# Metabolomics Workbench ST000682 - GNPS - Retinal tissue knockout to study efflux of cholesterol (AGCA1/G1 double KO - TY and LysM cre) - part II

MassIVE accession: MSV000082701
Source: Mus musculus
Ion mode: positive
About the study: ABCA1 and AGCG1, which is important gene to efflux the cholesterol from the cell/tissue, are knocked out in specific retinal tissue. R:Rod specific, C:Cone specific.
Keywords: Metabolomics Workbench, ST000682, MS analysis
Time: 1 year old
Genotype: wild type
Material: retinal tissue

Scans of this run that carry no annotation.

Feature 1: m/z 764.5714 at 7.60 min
102.1290=11
184.0737=18
185.0766=4
579.5394=4
623.5028=6
663.4519=7
722.5130=6
736.5568=3
750.5598=77
764.5787=100

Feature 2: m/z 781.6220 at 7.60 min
294.3160=3
307.2999=4
389.3061=100
390.3097=59
392.2931=42
393.2969=23
512.3152=6
513.3160=6
639.5731=12
640.5751=33
763.5818=5

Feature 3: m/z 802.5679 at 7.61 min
184.0739=51
759.5285=10
769.6630=3
787.6693=90
802.5714=100

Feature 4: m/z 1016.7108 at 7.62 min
184.0734=21
754.5436=2
795.6717=2
813.5986=2
813.6824=37
1016.7120=100

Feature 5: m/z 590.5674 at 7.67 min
133.0861=5
195.1241=17
250.2556=6
252.2685=7
264.2672=65
281.2941=4
282.2805=19
292.3059=7
301.1406=21
302.1449=18
309.3290=5
310.3108=16
327.3448=7
544.5471=9
562.5553=100
565.5692=52
580.3036=4
580.5489=33
590.5677=53

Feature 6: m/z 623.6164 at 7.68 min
59.0635=14
177.1133=3
195.1231=26
250.2531=5
252.2683=4
264.2686=44
278.2756=3
282.2786=17
292.2976=5
299.3032=6
301.1408=19
302.1484=16
309.3241=9
310.3044=7
310.3212=6
327.3384=5
391.3428=5
544.5557=5
562.5540=100
565.5671=57
580.2944=6
580.5322=9
580.5673=31
590.4330=10
590.5023=8
590.5670=73

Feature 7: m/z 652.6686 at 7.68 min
271.2407=8
289.2540=21
313.2750=96
337.2755=6
339.2969=4
345.2823=4
363.2886=88
562.5634=4
601.5182=100
619.5262=60
636.5563=99

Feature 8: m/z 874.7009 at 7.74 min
184.0743=4
633.5878=3
652.6017=3
653.5499=3
655.5584=10
776.5897=6
779.5525=16
816.6442=32
835.5951=4
835.6617=25
838.6312=100
874.6943=11

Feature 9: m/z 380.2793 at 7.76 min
102.1281=100
149.0233=38
279.0972=7
366.2644=34

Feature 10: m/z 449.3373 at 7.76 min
59.0632=100
149.0226=10
366.2649=13
380.2796=4
449.3346=21

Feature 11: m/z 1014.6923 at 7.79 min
184.0731=3
309.2775=4
341.3032=2
579.5339=31
607.5661=64
625.5140=3
643.5284=2
645.4948=3
660.5590=3
687.5771=3
694.5328=5
748.5051=4
748.5848=62
785.5305=5
828.5164=3
828.5742=53
828.6853=8
831.6328=6
955.5931=4
955.6398=3
1014.6894=100

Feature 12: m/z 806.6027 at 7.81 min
184.0735=9
313.2717=4
387.2892=3
392.2926=6
415.3201=11
551.5018=9
586.5410=3
633.5815=83
655.5667=6
665.5887=6
774.6005=55
796.5805=25
806.5998=100
